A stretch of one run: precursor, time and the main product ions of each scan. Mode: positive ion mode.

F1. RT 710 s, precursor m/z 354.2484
DOMINANT, > 33 % | 81.0692	95.0844	107.0843	109.1004	119.0857	121.1000	133.1012	135.1161	145.0999	147.1158	159.1177	175.1453	199.1492	255.2094	283.2065	301.2155
INTERMEDIATE, 8–33 % | 67.0527	93.0704	105.0671	123.1167	149.1326	161.1291	173.1313	185.1309	213.1647	245.1517	273.2230	302.2193

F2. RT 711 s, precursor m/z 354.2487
DOMINANT, > 33 % | 95.0856	109.0979	133.1015	135.1148	147.1148	159.1159	161.1291	255.2116	283.2014	301.2149
INTERMEDIATE, 8–33 % | 81.0697	93.0685	105.0669	107.0853	119.0852	121.1006	131.0838	145.1015	149.1305	161.0945	171.1186	175.1451	177.1245	199.1487	213.1578	245.1533	284.2063	302.2371

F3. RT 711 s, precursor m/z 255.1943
DOMINANT, > 33 % | 131.0486	153.0181
INTERMEDIATE, 8–33 % | 103.0527
MINOR, ≤ 8 % | 79.0535	91.0533	107.0468	145.0658	145.1014	151.0331	154.0219	157.0986	171.1188	173.0562	173.1308	185.1262	199.1437

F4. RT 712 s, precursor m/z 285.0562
DOMINANT, > 33 % | 270.0496
INTERMEDIATE, 8–33 % | 105.0656	107.0841	119.0827	131.0838	133.0987	144.0905	145.1009	159.1167	271.0563
MINOR, ≤ 8 % | 79.0546	81.0696	93.0700	121.0974	123.1229	135.1175	142.9760	153.0147	161.0960	171.1406	185.1306	187.1096	225.1572	227.1572	253.0453	255.2068	256.2365	283.2046

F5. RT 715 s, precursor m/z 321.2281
DOMINANT, > 33 % | 81.0699	93.0690	95.0851	105.0688	107.0846	109.1010	119.0838	121.0992	133.1004	135.1165	145.1000	147.1161	159.1156	161.1296
INTERMEDIATE, 8–33 % | 67.0536	69.0700	79.0543	83.0848	91.0526	136.1174	149.1314	157.0981	161.0921	173.1320	175.1446	199.1458	213.1627	267.2172

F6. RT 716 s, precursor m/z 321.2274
DOMINANT, > 33 % | 81.0685	93.0700	95.0850	105.0681	107.0850	109.1003	119.0834	121.1003	123.1158	133.1012	135.1159	145.1004	147.1155	149.1329	159.1167	161.0935	161.1297
INTERMEDIATE, 8–33 % | 67.0530	91.0539	123.0785	131.0841	137.0929	173.1320	175.1470	225.1628	257.2278	285.2193	303.2289

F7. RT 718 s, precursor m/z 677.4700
DOMINANT, > 33 % | 303.2290	321.2417
INTERMEDIATE, 8–33 % | 263.2014	283.2041	285.2237	286.2258	301.2144	302.2137	304.2354	305.2193	319.2252	322.2426
MINOR, ≤ 8 % | 123.1180	141.0993	162.1399	257.2242	264.1967	267.2118	273.2147	275.2372	284.2040	289.2144	317.2151	320.2384	321.3571	323.2229	323.2647	641.4189

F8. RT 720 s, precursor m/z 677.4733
DOMINANT, > 33 % | 303.2294	321.2403
INTERMEDIATE, 8–33 % | 263.1997	275.2287	285.2255	301.2121	304.2313	322.2536
MINOR, ≤ 8 % | 149.1427	163.1469	175.1508	245.1781	255.2029	257.2379	264.2155	267.2034	273.2140	276.2379	284.2155	285.2942	286.2191	302.2180	305.2293	319.2330	320.2356	339.2255	339.2570	659.5040

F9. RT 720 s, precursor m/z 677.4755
DOMINANT, > 33 % | 303.2308	321.2413
INTERMEDIATE, 8–33 % | 263.1969	285.2193	301.2072	304.2364	322.2469
MINOR, ≤ 8 % | 95.0871	121.0978	207.1316	245.1920	257.2309	264.2026	267.2056	275.2350	276.2310	286.2218	302.2160	303.3678	305.2137	319.2227	320.2372	323.2430

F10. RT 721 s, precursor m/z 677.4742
DOMINANT, > 33 % | 303.2309	321.2409
INTERMEDIATE, 8–33 % | 263.1973	285.2188	301.2176	304.2306	322.2444
MINOR, ≤ 8 % | 245.1852	257.2271	267.2105	275.2368	286.2243	305.2350	319.2256

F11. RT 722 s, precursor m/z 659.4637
DOMINANT, > 33 % | 303.2310	321.2410
INTERMEDIATE, 8–33 % | 263.1990	285.2204	304.2361	305.2239	322.2448
MINOR, ≤ 8 % | 153.1320	163.1547	181.1549	233.1611	258.2324	265.2102	267.1996	267.2518	272.0848	275.2373	276.2369	301.2130	302.2108	319.2184	613.9741

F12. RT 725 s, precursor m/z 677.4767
DOMINANT, > 33 % | 303.2301	321.2409
INTERMEDIATE, 8–33 % | 263.1996	285.2198	304.2341	322.2451
MINOR, ≤ 8 % | 245.1871	257.2243	264.2010	267.2154	275.2332	286.2258

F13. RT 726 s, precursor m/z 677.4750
DOMINANT, > 33 % | 303.2301	321.2405
INTERMEDIATE, 8–33 % | 263.1990	285.2208	304.2338	322.2440
MINOR, ≤ 8 % | 163.1450	245.1872	257.2244	267.2091	275.2354	286.2223	305.2373

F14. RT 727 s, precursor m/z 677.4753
DOMINANT, > 33 % | 303.2304	321.2408
INTERMEDIATE, 8–33 % | 263.1987	285.2194	304.2343	322.2432
MINOR, ≤ 8 % | 163.1464	245.1891	257.2255	267.2085	275.2352	286.2220

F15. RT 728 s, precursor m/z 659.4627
DOMINANT, > 33 % | 303.2301	321.2394
INTERMEDIATE, 8–33 % | 263.1993	285.2258	304.2297	322.2449
MINOR, ≤ 8 % | 109.1030	111.1228	121.0969	133.1037	135.1143	137.1355	149.1298	163.1500	179.1064	245.1873	247.1730	257.2283	264.1993	267.2094	275.2341	276.2390	286.2203	301.2181	305.2463

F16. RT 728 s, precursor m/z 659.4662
DOMINANT, > 33 % | 303.2316	321.2399
INTERMEDIATE, 8–33 % | 263.2029	275.2332	285.2200	304.2322	322.2483
MINOR, ≤ 8 % | 95.0866	123.1173	163.1507	193.1189	245.1885	247.1700	257.2256	258.2263	267.2058	286.2242	293.2420	301.2160	323.2469

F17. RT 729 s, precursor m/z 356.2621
DOMINANT, > 33 % | 81.0681	95.0861	107.0843	109.0994	121.1001	133.0981	135.1156	147.1144	149.1308	161.1322	163.1478	257.2252	267.2071	285.2203	303.2323
INTERMEDIATE, 8–33 % | 83.0846	93.0688	119.0845	123.0798	123.1162	145.1013	159.1151	175.1452	187.1456	201.1645	245.1880	275.2363	304.2349

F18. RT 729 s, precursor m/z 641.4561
DOMINANT, > 33 % | 303.2303
INTERMEDIATE, 8–33 % | 263.1999	285.2195	304.2330	321.2397
MINOR, ≤ 8 % | 81.0689	95.0840	109.0986	123.1216	135.1179	149.1356	163.1468	181.1174	193.1186	233.1518	245.1880	247.1635	257.2251	267.2097	275.2389	276.2375	286.2206	293.2408	305.2317	322.2443

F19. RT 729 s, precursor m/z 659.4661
DOMINANT, > 33 % | 303.2310	321.2419
INTERMEDIATE, 8–33 % | 263.2015	285.2190	304.2346	322.2439
MINOR, ≤ 8 % | 109.0980	245.1868	247.1670	257.2269	258.2299	264.2009	267.2104	267.2469	268.2092	275.2372	286.2222	305.2367

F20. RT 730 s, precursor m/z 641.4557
DOMINANT, > 33 % | 303.2312
INTERMEDIATE, 8–33 % | 257.2234	263.1972	275.2370	285.2198	304.2343	321.2417
MINOR, ≤ 8 % | 95.0818	109.1009	123.1129	135.1142	147.1231	149.1337	163.1501	193.1222	207.1393	245.1913	247.1657	258.2281	264.2026	267.2094	276.2406	286.2205	305.2307	322.2501

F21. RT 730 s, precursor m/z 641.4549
DOMINANT, > 33 % | 303.2296
INTERMEDIATE, 8–33 % | 257.2261	275.2356	285.2194	304.2336	321.2411
MINOR, ≤ 8 % | 95.0860	109.0986	123.1127	135.1154	161.1318	163.1448	193.1197	201.1625	233.1564	245.1914	247.1649	258.2292	263.2019	264.1964	267.2096	276.2412	286.2272	305.2410	322.2479

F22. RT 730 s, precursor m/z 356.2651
DOMINANT, > 33 % | 81.0693	95.0844	107.0845	109.1002	121.1015	135.1165	149.1313	161.1316	163.1466	257.2272	267.2116	275.2355	285.2187	303.2303
INTERMEDIATE, 8–33 % | 83.0848	93.0690	119.0863	123.1158	133.1022	145.1001	147.1153	159.1157	173.1302	175.1474	201.1680	245.1904	286.2169	304.2338

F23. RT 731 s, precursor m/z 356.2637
DOMINANT, > 33 % | 95.0853	107.0848	109.1001	121.0999	135.1170	147.1147	161.1332	163.1462	257.2235	267.2108	275.2361	285.2197	303.2304
INTERMEDIATE, 8–33 % | 81.0692	93.0683	119.0837	123.1163	133.1007	145.1036	149.1330	159.1156	173.1323	175.1473	187.1470	201.1610	227.1760	245.1862	304.2324

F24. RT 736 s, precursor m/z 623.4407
DOMINANT, > 33 % | 303.2275
INTERMEDIATE, 8–33 % | 147.1180	247.1685	257.2237	267.2142	285.2161	304.2303
MINOR, ≤ 8 % | 109.0992	121.1001	133.1008	174.1294	175.1768	179.0960	193.1522	205.1181	275.2278	286.2248	321.2402	587.4475	605.4823

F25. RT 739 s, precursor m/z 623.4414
DOMINANT, > 33 % | 285.2191	303.2299
INTERMEDIATE, 8–33 % | 286.2188	304.2336	605.4562
MINOR, ≤ 8 % | 121.0992	123.1169	137.1328	159.1277	160.8810	187.0615	187.1679	221.1496	239.1636	247.1639	257.2226	263.2292	267.2035	268.2138	274.1670	275.2364	283.2213	301.2159	305.2335	321.2454	459.1916

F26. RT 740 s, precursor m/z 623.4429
DOMINANT, > 33 % | 303.2291
INTERMEDIATE, 8–33 % | 267.2159	285.2220	304.2379	321.2366
MINOR, ≤ 8 % | 135.1184	136.1100	148.1315	163.1449	177.1877	187.1450	257.2235	276.2940	286.2244	287.1383	301.2136	343.3071	440.2845	588.4360

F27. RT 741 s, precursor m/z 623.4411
DOMINANT, > 33 % | 303.2331
INTERMEDIATE, 8–33 % | 163.1513	247.1771	257.2213	267.2071	285.2183	304.2429	321.2346
MINOR, ≤ 8 % | 81.0678	93.0749	95.0814	109.0956	121.1097	124.0953	132.0121	149.1649	201.1537	203.1182	211.1777	229.1601	233.1470	268.2441	305.2332	349.2521	558.8799	587.4508	606.2463

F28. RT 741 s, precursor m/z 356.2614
DOMINANT, > 33 % | 95.0848	107.0849	109.1003	121.0999	135.1161	147.1156	149.1318	161.1315	163.1460	257.2258	267.2103	275.2377	285.2191	303.2305
INTERMEDIATE, 8–33 % | 81.0699	83.0836	93.0684	119.0851	123.1154	133.1009	145.0995	159.1162	175.1483	187.1465	201.1620	245.1882	286.2196	304.2309

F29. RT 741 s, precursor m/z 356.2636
DOMINANT, > 33 % | 95.0861	107.0847	109.1012	121.1002	135.1163	147.1150	149.1325	161.1318	163.1467	257.2269	267.2091	275.2348	285.2219	303.2292
INTERMEDIATE, 8–33 % | 81.0694	83.0834	105.0692	119.0868	123.1177	131.0846	133.1005	159.1174	173.1322	175.1482	187.1467	201.1631	286.2184	304.2334

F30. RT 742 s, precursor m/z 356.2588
DOMINANT, > 33 % | 81.0685	95.0851	107.0838	109.0996	121.1002	133.1002	135.1163	147.1155	149.1308	161.1326	257.2260	267.2064	275.2340	285.2186	303.2309	304.2298
INTERMEDIATE, 8–33 % | 93.0690	105.0677	119.0839	123.1160	145.0997	159.1165	163.1464	173.1310	175.1471	187.1478	201.1644	245.1905

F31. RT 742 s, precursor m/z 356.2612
DOMINANT, > 33 % | 95.0847	107.0832	109.1005	121.1002	135.1168	147.1150	161.1312	163.1474	257.2255	267.2097	285.2209	303.2292
INTERMEDIATE, 8–33 % | 81.0698	93.0680	97.1000	119.0859	123.1151	133.1002	145.0966	149.1319	159.1165	175.1476	187.1469	201.1642	245.1896	258.2264	275.2333	304.2321

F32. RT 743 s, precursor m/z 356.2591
DOMINANT, > 33 % | 95.0843	107.0852	109.1003	121.1011	123.1158	135.1152	147.1162	149.1318	161.1319	163.1474	257.2271	267.2103	275.2337	285.2210	303.2302
INTERMEDIATE, 8–33 % | 81.0698	93.0699	105.0691	133.1010	145.1014	159.1157	173.1295	175.1457	187.1465	201.1645	245.1908	286.2249	304.2342

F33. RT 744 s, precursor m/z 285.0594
DOMINANT, > 33 % | 270.0503
INTERMEDIATE, 8–33 % | 81.0691	93.0685	109.0996	119.0846	121.0967	131.0838	133.1008	145.1018	157.1012	159.1174	161.1322	171.1133	185.1331	197.1323	211.1481	242.0613	267.2063	269.0428	271.0551
MINOR, ≤ 8 % | 67.0507	117.0667	117.0858	135.1217	147.1136	149.0960	186.1416	227.1809

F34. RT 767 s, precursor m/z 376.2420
DOMINANT, > 33 % | 293.1873	302.1838	303.1887
INTERMEDIATE, 8–33 % | 57.0791	179.1448	292.2055	358.2508

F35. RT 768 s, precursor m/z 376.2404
DOMINANT, > 33 % | 209.1288	275.1653	292.1964	293.1858	302.1841
INTERMEDIATE, 8–33 % | 190.1326	210.1699	219.1578	294.1819	303.1942	358.2417	358.3075	359.2538

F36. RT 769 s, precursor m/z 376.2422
DOMINANT, > 33 % | 209.1272	292.1963	293.1860	302.1865
INTERMEDIATE, 8–33 % | 93.0716	218.1246	275.1783	303.1848	358.2433
MINOR, ≤ 8 % | 210.1271	276.1683	294.1901

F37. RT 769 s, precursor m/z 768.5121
DOMINANT, > 33 % | 376.2611	393.2800
INTERMEDIATE, 8–33 % | 377.2597	378.2591	394.2866
MINOR, ≤ 8 % | 219.0687	365.2144	395.2738	395.3615	397.2034	430.2726	562.8075

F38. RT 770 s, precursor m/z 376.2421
DOMINANT, > 33 % | 209.1254	292.2003	293.1883	302.1829
INTERMEDIATE, 8–33 % | 218.1279	219.1185	275.1756	294.1830	303.1812	358.2416
MINOR, ≤ 8 % | 57.0716	123.1205	125.0724	195.1208	208.1502	210.1228	211.1193	277.2217	284.2368	322.9496	359.2534

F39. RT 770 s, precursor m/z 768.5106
DOMINANT, > 33 % | 376.2561	393.2818
INTERMEDIATE, 8–33 % | 377.2603	394.2820
MINOR, ≤ 8 % | 327.2741	366.2614	376.4042	378.2663	383.0873	394.4353	395.2609	561.3969	713.7869

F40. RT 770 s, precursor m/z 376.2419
DOMINANT, > 33 % | 209.1297	292.1967	293.1876	302.1842
INTERMEDIATE, 8–33 % | 218.1217	275.1751	294.1862	303.1859	358.2526	359.2440
MINOR, ≤ 8 % | 57.0727	125.0775	126.0525	208.1459	210.1367	219.1056

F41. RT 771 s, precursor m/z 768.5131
DOMINANT, > 33 % | 376.2594	393.2856
INTERMEDIATE, 8–33 % | 377.2614	394.2810
MINOR, ≤ 8 % | 376.4232	378.2071	378.2815	395.2903

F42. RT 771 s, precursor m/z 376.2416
DOMINANT, > 33 % | 209.1318	292.2014	293.1860	302.1838
INTERMEDIATE, 8–33 % | 218.1257	219.1100	275.1755	294.1935	303.1844	358.2486
MINOR, ≤ 8 % | 126.0532	210.1158	274.1746	359.2480

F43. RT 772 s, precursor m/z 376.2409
DOMINANT, > 33 % | 292.2008	293.1863	302.1824
INTERMEDIATE, 8–33 % | 209.1270	275.1667	294.1906	303.1890	358.2438
MINOR, ≤ 8 % | 125.0680	126.0539	208.1502	210.1194	218.1248	219.1180	274.1927	359.2495

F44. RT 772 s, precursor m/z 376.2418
DOMINANT, > 33 % | 209.1297	292.2003	293.1834	302.1849
INTERMEDIATE, 8–33 % | 210.1186	275.1769	294.1853	303.1835	358.2568
MINOR, ≤ 8 % | 208.1413	218.1302	219.1164	274.1872	359.2543

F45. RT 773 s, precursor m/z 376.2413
DOMINANT, > 33 % | 209.1273	292.1996	293.1880	302.1833
INTERMEDIATE, 8–33 % | 125.0671	210.1188	218.1296	275.1707	294.1872	303.1844	358.2503
MINOR, ≤ 8 % | 208.1573	276.1727	335.0852

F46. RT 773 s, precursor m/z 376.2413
DOMINANT, > 33 % | 292.2001	293.1844	302.1823
INTERMEDIATE, 8–33 % | 209.1267	210.1298	275.1677	294.1949	303.1901	358.2505
MINOR, ≤ 8 % | 126.0542	208.1422	218.1264	293.2756	359.2434	373.2761

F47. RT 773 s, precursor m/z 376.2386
DOMINANT, > 33 % | 209.1290	292.2007	293.1846	302.1837
INTERMEDIATE, 8–33 % | 126.0539	208.1422	210.1158	218.1286	275.1755	294.1892	303.1883	358.2536
MINOR, ≤ 8 % | 125.0694	208.1727	219.1317	276.1757	295.1889	305.1880	359.2505

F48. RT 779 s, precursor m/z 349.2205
DOMINANT, > 33 % | 93.0690	95.0846	105.0685	107.0850	109.1008	119.0850	121.0992	131.0836	133.1006	135.1167	145.0999	147.1154	159.1174	161.1300	163.1118	175.1116	187.1456	197.1317	211.1461	233.1514	253.1918	271.2043	281.1875	299.2000
INTERMEDIATE, 8–33 % | 81.0691	149.1333	171.1166	317.2076

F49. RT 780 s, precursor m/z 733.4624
DOMINANT, > 33 % | 317.2093	349.2354
INTERMEDIATE, 8–33 % | 289.2164	299.1985	300.2028	318.2120	331.2247	350.2379
MINOR, ≤ 8 % | 271.2034	281.1864	290.2183	319.2238	332.2306	335.2202	351.2398

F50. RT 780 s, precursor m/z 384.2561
DOMINANT, > 33 % | 271.2044	289.2150	299.2006	317.2092
INTERMEDIATE, 8–33 % | 95.0844	107.0853	109.0999	135.1177	147.1147	159.1162	161.1311	175.1092	233.1531	243.2090	253.1947	254.1973	272.2058	281.1923	300.2019	318.2119
MINOR, ≤ 8 % | 121.1007	149.1327	163.1085	163.1442	197.1317	219.1341	255.2053	290.2217

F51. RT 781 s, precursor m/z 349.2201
DOMINANT, > 33 % | 81.0688	95.0847	107.0847	109.1008	119.0848	121.0991	133.1001	135.1163	145.1006	147.1161	159.1143	161.1301	175.1113	187.1462	197.1334	243.2085	253.1923	271.2038	281.1864	299.2001
INTERMEDIATE, 8–33 % | 93.0699	105.0692	131.0829	171.1165	173.1310	211.1468	233.1505	317.2081

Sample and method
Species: Eremophila cryptothrix
Acquired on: micrOTOF-Q II
Phylogenetic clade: h11
Setting: eremean
Material: leaf extract
Project: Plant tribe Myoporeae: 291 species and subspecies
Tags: Eremophila, Scrophulariaceae, Myoporeae, diterpenoid, serrulatane, viscidane
